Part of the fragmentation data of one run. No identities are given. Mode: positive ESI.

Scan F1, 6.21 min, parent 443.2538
(85.0990,119) (89.0606,107) (93.0651,92) (97.0285,105) (121.0962,85) (123.1170,101) (180.0561,149) (195.1122,70) (196.1299,103) (228.2045,98) (231.0112,110) (231.1392,108) (251.1712,82) (263.0870,127) (263.2292,118) (264.0929,65) (277.0069,95) (278.8628,62) (280.9323,122) (301.2755,70) (363.3089,1000) (382.8909,141) (383.1512,108) (384.6795,89) (396.1961,127) (398.2760,126) (398.8265,75) (401.1695,141) (419.1751,117) (423.1689,75) (423.2103,116) (424.1742,76) (437.1876,297) (439.1732,74) (441.1770,77) (441.3451,93).

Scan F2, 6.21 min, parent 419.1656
(94.0727,437) (171.1044,515) (202.1197,109) (213.0896,528) (217.0452,418) (224.1419,346) (227.0570,473) (240.1096,515) (240.9937,636) (253.1820,249) (277.0043,388) (279.0300,588) (279.9484,406) (309.8990,624) (329.9362,188) (333.2068,503) (339.3163,715) (341.1328,418) (365.1413,521) (370.8799,158) (383.1540,982) (389.8278,558) (394.1654,212) (398.1389,309) (401.1639,1000).

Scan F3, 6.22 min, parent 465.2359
(91.0502,71) (99.0432,58) (147.0803,90) (149.1304,75) (159.1015,81) (179.0679,63) (190.1129,80) (209.0444,70) (227.1992,141) (228.2039,60) (235.0698,97) (280.1015,93) (290.8969,70) (293.2208,56) (314.8324,69) (314.8526,77) (329.8856,90) (349.1922,87) (353.1382,83) (361.2715,66) (372.2007,89) (381.1624,81) (383.1288,59) (385.2930,1000) (386.3001,330) (387.2949,114) (403.1674,81) (405.8454,117) (419.1789,66) (447.1820,94) (451.9684,70) (454.4951,71) (454.7121,98) (463.2355,74) (463.3015,107) (465.2408,107).

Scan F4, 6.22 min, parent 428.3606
(309.2769,1000) (310.2817,192).

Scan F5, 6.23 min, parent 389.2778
(89.0631,211) (117.0895,460) (124.9957,253) (135.0648,1000) (135.1165,239) (159.1163,544) (165.1250,267) (177.1695,260) (178.0820,211) (190.9541,562) (196.9164,270) (207.1387,284) (219.2053,302) (223.1510,432) (231.1427,291) (237.2143,614) (237.2413,197) (253.0919,263) (271.1696,253) (289.1378,189) (309.0968,242) (316.1529,235) (332.8907,267) (333.1389,544) (349.8525,281) (351.1473,432) (352.1653,225) (355.0638,281) (360.1751,288) (369.1560,891) (371.1726,263) (371.2764,593) (381.7456,197) (387.1738,417) (387.2339,354) (387.7282,435).

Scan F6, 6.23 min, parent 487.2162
(145.0684,554) (153.0819,515) (165.0891,502) (169.1269,275) (171.1019,287) (195.0544,356) (213.0362,386) (242.0357,442) (247.2191,232) (273.0967,485) (277.1300,309) (303.1262,446) (314.1800,219) (332.1143,386) (333.1104,343) (337.2449,245) (345.1526,287) (345.2507,245) (350.1763,318) (362.8320,275) (371.1642,223) (376.9232,232) (379.2302,412) (382.8805,300) (389.2552,279) (405.7191,343) (407.3422,1000) (408.3444,399) (420.1761,232) (436.8736,270) (440.7230,562) (444.3233,318) (471.8215,287) (484.2020,240) (484.2521,292) (485.3484,549).

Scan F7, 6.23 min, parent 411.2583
(174.0720,148) (177.8506,148) (184.1313,360) (223.1309,541) (237.1147,680) (263.0711,926) (282.8742,779) (285.0962,779) (287.1002,377) (287.1714,123) (294.1009,401) (299.1293,598) (309.1646,148) (314.8427,434) (317.1397,672) (319.0957,639) (334.1500,524) (338.2516,672) (350.6879,631) (359.2610,197) (364.2720,557) (369.1620,787) (371.1676,483) (380.1989,541) (387.1768,893) (388.1748,426) (392.1813,1000) (392.2597,828) (396.3176,410) (409.1087,524) (409.2274,287).

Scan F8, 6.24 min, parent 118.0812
(100.0258,373) (118.0820,1000).

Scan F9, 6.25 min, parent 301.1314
(105.0308,658) (149.1292,692) (188.0729,154) (215.0010,760) (245.0817,1000) (258.9401,658) (259.1285,778) (272.9351,709) (273.1635,487) (277.1870,684).

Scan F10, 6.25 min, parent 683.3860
(133.0829,494) (173.1307,322) (214.1149,259) (227.1939,305) (232.1242,325) (235.0990,339) (245.0582,279) (245.1568,299) (283.1930,356) (292.1971,290) (293.2210,256) (307.2108,307) (328.2119,325) (337.2003,238) (371.2245,259) (383.8266,244) (384.1767,250) (399.2668,287) (431.2554,282) (448.8071,339) (451.2462,236) (477.0871,256) (486.3546,336) (503.7306,256) (523.3636,256) (551.3312,322) (573.2445,238) (577.7844,253) (635.3293,244) (667.6389,552) (673.3716,351) (680.4016,247) (680.8931,612) (681.3630,333) (681.4189,1000) (681.4722,353).

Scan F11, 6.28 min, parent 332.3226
(91.0585,1000) (92.0593,682) (174.0152,448) (195.0284,773) (203.0571,545) (213.0418,409) (216.9080,221) (222.9832,539) (240.2725,630) (241.2822,468) (262.9162,915) (287.0788,357) (330.2751,305) (330.3387,318).

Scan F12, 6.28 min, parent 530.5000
(79.0550,618) (107.0861,624) (123.0414,822) (133.0891,624) (175.0982,554) (185.0843,656) (186.9794,510) (197.0449,446) (229.0694,490) (229.9257,484) (232.1271,885) (233.0742,516) (241.0711,478) (253.9113,713) (256.1465,630) (339.9793,650) (345.2656,484) (357.2994,548) (359.8838,663) (387.2159,580) (387.2504,1000) (414.8365,484) (416.3609,841) (425.1527,548) (431.2950,542) (434.7755,510) (441.1703,644) (476.5826,535) (488.2018,542) (488.8069,542) (498.4974,484) (507.4982,624) (510.0138,580) (513.3364,968) (515.1851,471) (518.9940,713).

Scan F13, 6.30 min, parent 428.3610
(247.0672,41) (308.1465,42) (309.2790,1000) (310.2834,295) (389.0851,42) (426.3575,62).

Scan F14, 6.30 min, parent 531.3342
(89.0600,415) (125.0937,487) (133.0696,475) (133.0885,487) (137.0953,407) (147.1180,419) (154.0940,428) (159.0804,347) (177.1128,436) (189.1189,517) (260.9357,364) (269.0701,377) (273.1901,369) (289.1662,673) (315.1489,318) (327.1718,343) (327.8738,377) (332.2260,567) (381.1426,322) (387.2455,538) (400.8124,339) (409.1295,576) (412.3611,424) (415.1634,381) (420.3352,394) (428.8466,364) (428.9638,352) (440.7966,470) (451.3623,911) (489.4881,339) (506.9381,483) (507.4944,1000) (507.9977,517) (513.3383,754) (519.0035,517) (529.3380,606).

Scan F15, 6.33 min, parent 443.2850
(110.0207,118) (137.0963,434) (139.1071,599) (142.0977,421) (161.0864,467) (197.9517,355) (254.9998,447) (264.1986,118) (285.0190,349) (285.1041,421) (307.2655,197) (322.9997,474) (323.2888,513) (331.1574,658) (339.1077,605) (346.8211,118) (351.2074,447) (362.9794,368) (366.4359,592) (372.1585,270) (377.2168,421) (397.3186,467) (397.3508,480) (399.7192,566) (401.1602,224) (403.1545,487) (407.3458,355) (419.1546,368) (420.1874,336) (424.1785,507) (426.1992,447) (427.2645,270) (435.2289,1000) (437.1754,408) (441.2761,513).

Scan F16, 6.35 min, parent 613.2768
(89.0608,1000) (131.0657,487) (133.0868,772) (139.1092,415) (163.1452,420) (235.0899,544) (244.0853,529) (247.1674,513) (263.0813,472) (288.8535,394) (315.3085,487) (315.3394,503) (344.9110,487) (353.3579,529) (355.1487,617) (355.2762,596) (371.8573,549) (384.3020,632) (395.2655,591) (406.0714,513) (407.0064,404) (423.3584,581) (441.2579,456) (459.8109,467) (473.9101,534) (514.9847,430) (532.2742,585) (533.3437,570) (541.5137,451) (552.3403,425) (555.2790,415) (562.7463,513) (594.0123,435) (594.3069,409) (594.3539,394) (610.8188,404).

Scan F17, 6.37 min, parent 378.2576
(135.9662,182) (140.0380,1000) (171.1209,314) (199.1099,216) (209.0801,255) (232.9271,154) (233.0667,216) (240.0983,266) (245.2272,199) (264.9619,246) (279.1941,202) (291.2143,179) (295.0979,207) (302.0949,151) (316.9562,171) (317.0895,190) (329.3978,274) (330.8857,202) (356.7191,286) (358.2300,90) (359.2428,188) (359.9862,50) (369.1797,120).

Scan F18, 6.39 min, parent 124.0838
(123.0927,58) (123.1096,254) (124.0869,1000).

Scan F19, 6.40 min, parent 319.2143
(163.1494,492) (167.7911,167) (219.1454,458) (227.1298,725) (247.1732,500) (254.0721,633) (263.8853,1000) (266.9636,825) (283.2423,542) (285.1693,725) (285.2767,733) (301.0684,392) (314.1054,692).

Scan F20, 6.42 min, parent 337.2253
(100.0826,781) (139.0744,924) (179.0649,438) (218.0763,590) (227.1702,276) (254.8733,1000) (261.2201,571) (263.1941,695) (272.1504,647) (272.8517,467) (335.1937,895).

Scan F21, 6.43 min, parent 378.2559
(140.0372,1000) (199.0659,281) (209.1230,273) (232.9866,262) (254.8640,336) (257.1008,43) (264.0874,219) (265.0748,180) (297.3039,184) (319.8997,469) (320.1818,348) (332.8973,258).

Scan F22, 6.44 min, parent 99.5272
(88.0211,282) (90.5247,1000) (91.0235,347) (99.5303,347).

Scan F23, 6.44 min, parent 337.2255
(187.1387,158) (242.9212,658) (261.9736,1000) (263.8819,614) (274.0650,430) (310.8614,439).

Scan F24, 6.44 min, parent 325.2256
(134.9156,349) (219.9055,517) (244.9412,188) (263.1647,718) (304.9954,389) (305.1389,503) (310.1572,1000) (319.1936,443) (322.9686,456).

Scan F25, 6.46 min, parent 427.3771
(324.3260,1000) (325.3287,215).

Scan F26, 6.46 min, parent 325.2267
(151.1062,706) (168.9879,971) (174.1616,726) (175.1498,706) (186.0589,912) (265.1393,765) (269.0967,1000) (285.2743,657) (307.1841,922).

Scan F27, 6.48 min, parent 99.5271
(88.0212,848) (99.5285,1000).

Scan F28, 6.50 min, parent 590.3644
(103.0780,82) (124.0799,40) (133.0846,43) (147.1018,46) (177.1102,44) (227.2006,1000) (228.2050,99) (279.1828,43) (340.2210,45) (550.6111,49) (578.2803,41).

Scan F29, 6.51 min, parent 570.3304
(103.0725,55) (151.0859,66) (171.1061,45) (209.1541,45) (215.1270,267) (227.2005,1000) (228.2039,160) (229.2050,45) (233.0711,42) (271.2241,44) (283.2614,385) (333.1854,110) (377.2154,52) (419.2634,42) (500.1747,40) (553.4208,44) (567.3357,116) (567.8743,131) (568.3682,77) (568.4579,44).

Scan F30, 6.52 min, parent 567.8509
(177.1135,145) (183.1952,50) (186.1182,74) (222.9754,61) (227.1986,1000) (227.2354,45) (228.2025,335) (233.0724,51) (265.1418,75) (279.0836,50) (285.1674,53) (301.1670,45) (303.1862,190) (315.1233,58) (319.1048,51) (347.1885,53) (351.1502,61) (397.2647,53) (427.2243,72) (449.2121,63) (454.2621,58) (495.2744,43) (507.2745,72) (541.2659,68) (542.3044,51) (559.3500,45) (565.3618,51).

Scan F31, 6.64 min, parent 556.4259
(89.0562,123) (112.1167,126) (133.0825,105) (155.1062,115) (161.1168,116) (177.1133,137) (195.1292,126) (223.0898,145) (259.0798,100) (259.1439,120) (267.1143,82) (279.1042,104) (286.1960,123) (301.1071,96) (304.8857,105) (347.2219,98) (361.2373,80) (367.0752,123) (377.2970,107) (391.7386,158) (392.1280,101) (397.2748,127) (408.2784,75) (416.9969,112) (467.8220,118) (483.8918,144) (496.3749,119) (499.3941,94) (502.3491,80) (539.4105,1000) (539.5306,129) (540.4083,431) (541.3550,83) (541.4105,68) (549.3195,73) (553.4275,143).

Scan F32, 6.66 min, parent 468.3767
(89.0605,54) (133.0832,86) (134.0874,67) (140.0722,60) (151.0128,50) (177.1139,102) (189.1077,51) (205.0116,41) (217.0714,64) (221.1380,69) (240.1522,62) (247.0736,74) (257.2579,50) (258.2512,43) (259.1308,48) (283.1701,132) (284.2080,72) (295.1533,42) (355.2151,50) (369.2657,43) (384.2111,63) (395.1780,49) (439.3459,45) (451.3614,1000) (451.4244,50) (451.8386,41) (452.3647,286) (453.3414,57) (453.6766,78).

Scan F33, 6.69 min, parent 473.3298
(83.0484,729) (122.0817,779) (144.0567,471) (147.1005,786) (193.1593,550) (221.1563,429) (222.0245,764) (223.0909,486) (228.1473,650) (247.0772,500) (256.0017,422) (285.1422,464) (320.2742,657) (329.1917,157) (381.1616,321) (382.1174,386) (382.1436,307) (387.1792,429) (387.9398,436) (396.1862,643) (399.9943,129) (400.4091,1000) (415.1723,436) (421.7890,514) (424.7183,386) (434.7645,479) (435.1699,329) (451.2054,293) (453.3320,379) (455.0894,528) (467.4665,164) (470.3243,414) (470.7831,593) (471.3194,628).

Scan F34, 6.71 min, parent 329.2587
(91.0556,235) (97.0787,179) (109.1014,82) (111.0843,252) (121.1007,265) (123.1152,250) (135.1194,230) (137.1348,360) (149.1305,273) (213.9072,219) (219.2101,681) (220.2061,196) (220.8624,46) (237.2184,1000) (237.2471,166) (238.2240,462) (239.1192,161) (242.2961,46) (255.2262,140) (267.1898,186) (299.1210,232) (300.1692,173) (303.9224,204) (308.9039,202) (311.2649,421) (312.2578,459) (327.3806,117).

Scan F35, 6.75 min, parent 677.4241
(351.2534,1000) (352.2537,260) (437.0280,49) (675.4352,80).

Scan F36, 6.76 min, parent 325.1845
(135.0063,219) (149.0951,333) (152.9601,388) (168.0728,634) (181.0922,508) (198.1947,98) (225.1099,492) (231.1916,202) (233.0663,443) (234.1154,323) (251.0806,312) (253.0827,557) (259.0898,279) (281.1747,694) (291.1582,257) (293.1623,98) (295.1181,448) (316.1632,443) (323.2727,1000).

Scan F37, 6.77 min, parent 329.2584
(93.0712,153) (95.0852,50) (97.0628,81) (121.1017,174) (123.1171,61) (135.1170,129) (143.1119,88) (151.1439,57) (163.1442,50) (177.1601,52) (181.1525,95) (191.1741,50) (219.2107,624) (220.2116,137) (222.7863,54) (237.2195,1000) (238.2140,46) (239.2197,87) (255.2214,66) (256.2336,76) (273.2074,67) (303.1892,52) (311.2611,438) (312.2545,63) (327.2628,43) (329.2618,115).

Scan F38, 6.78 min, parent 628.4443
(83.0484,105) (121.0968,61) (125.0177,63) (133.0981,54) (175.1202,76) (218.0998,100) (221.1878,63) (225.0430,58) (227.2005,1000) (228.2017,140) (259.1636,78) (277.0977,47) (293.1765,51) (319.1952,43) (322.2704,43) (327.1390,58) (338.2732,90) (351.1762,55) (353.3985,57) (358.2312,59) (371.2590,66) (390.3164,42) (439.3548,57) (464.2065,76) (465.1534,45) (485.1905,59) (495.7831,127) (496.3128,48) (505.2034,47) (555.2053,51) (586.4281,108) (607.4094,44) (611.5627,45) (625.3263,51) (625.8734,43) (626.4068,62).

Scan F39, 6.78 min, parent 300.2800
(95.0853,1000) (99.1131,719) (137.0990,512) (205.1922,481) (239.2404,325) (254.9085,525) (257.2422,419) (259.9609,537) (276.2523,594) (282.2754,700) (283.2607,832).

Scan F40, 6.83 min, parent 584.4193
(125.0290,264) (147.1048,218) (205.9959,188) (215.1299,346) (227.1987,1000) (247.8873,191) (253.1557,327) (255.1555,244) (255.2309,422) (283.2729,208) (315.1541,198) (317.0839,208) (343.3104,215) (360.2397,172) (391.3279,248) (396.1046,277) (417.7314,324) (421.2524,274) (430.2817,188) (436.2414,178) (480.5045,215) (484.7819,211) (490.8033,353) (502.7430,343) (505.7080,224) (523.3802,172) (524.7994,350) (558.7565,290) (558.9988,310) (566.7999,300) (567.4504,261) (568.3571,208) (581.2350,191) (581.3415,439) (581.3751,280) (581.6281,290).

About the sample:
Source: Homo sapiens
MS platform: maXis
Preparation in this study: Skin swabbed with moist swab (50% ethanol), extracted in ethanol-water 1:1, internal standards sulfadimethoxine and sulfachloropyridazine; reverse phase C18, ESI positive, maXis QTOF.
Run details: clinical group: healthy; method: C18 reverse phase, ESI positive, maXis; extract: ethanol-water 1:1; material: facial skin swab
Study: Shiseido skin samples
